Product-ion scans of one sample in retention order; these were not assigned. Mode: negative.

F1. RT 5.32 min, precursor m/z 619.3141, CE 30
{"data": {"266.1428": 2,"302.1376": 1,"545.2580": 7,"545.2794": 18,"575.2386": 3,"575.2856": 52,"575.3159": 1,"575.3297": 5,"589.2725": 3,"589.3081": 7,"619.3155": 100}}

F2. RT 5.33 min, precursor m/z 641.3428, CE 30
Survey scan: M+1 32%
{"data": {"270.1411": 68,"445.7978": 53,"579.3227": 100,"597.3241": 91,"623.3802": 62,"641.3468": 42}}

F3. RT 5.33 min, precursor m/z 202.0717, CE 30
{"data": {"59.0143": 100,"60.0183": 8}}

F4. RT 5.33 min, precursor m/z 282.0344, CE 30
{"data": {"139.0506": 100,"166.0503": 66,"167.0808": 66}}

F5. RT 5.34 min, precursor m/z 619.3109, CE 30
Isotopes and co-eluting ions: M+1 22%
{"data": {"575.2787": 89,"601.2990": 15,"619.3190": 100}}

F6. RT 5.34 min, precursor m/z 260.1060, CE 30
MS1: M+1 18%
{"data": {"145.0927": 47,"162.0217": 100}}

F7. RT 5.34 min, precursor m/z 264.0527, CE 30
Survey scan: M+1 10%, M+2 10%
{"data": {"59.0138": 100,"89.0238": 31,"96.0459": 49}}

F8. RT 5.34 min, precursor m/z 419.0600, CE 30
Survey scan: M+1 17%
{"data": {"41.0061": 6,"112.9883": 32,"145.0150": 100,"182.9201": 9,"220.8857": 79,"222.9097": 5,"231.0255": 5,"276.8419": 11,"359.0321": 19,"359.0543": 38,"419.0598": 58}}

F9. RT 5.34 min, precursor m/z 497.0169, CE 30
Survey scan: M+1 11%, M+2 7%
{"data": {"171.0080": 4,"236.8613": 11,"238.8611": 7,"245.0350": 5,"292.8194": 13,"334.8359": 11,"404.9824": 3,"497.0208": 100}}

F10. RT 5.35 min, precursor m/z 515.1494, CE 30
{"data": {"162.0231": 100}}

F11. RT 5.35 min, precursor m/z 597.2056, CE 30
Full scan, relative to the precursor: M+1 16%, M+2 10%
{"data": {"244.0744": 100,"392.7827": 32}}

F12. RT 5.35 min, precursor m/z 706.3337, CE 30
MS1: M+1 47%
{"data": {"662.3192": 100}}

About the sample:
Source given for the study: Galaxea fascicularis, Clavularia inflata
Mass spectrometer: ABI Sciex 6600 TripleTOF
Time: 72 h
Material: whole coral holobiont
Treatment: heat stress (33 °C)
Method: HILIC, negative mode
Run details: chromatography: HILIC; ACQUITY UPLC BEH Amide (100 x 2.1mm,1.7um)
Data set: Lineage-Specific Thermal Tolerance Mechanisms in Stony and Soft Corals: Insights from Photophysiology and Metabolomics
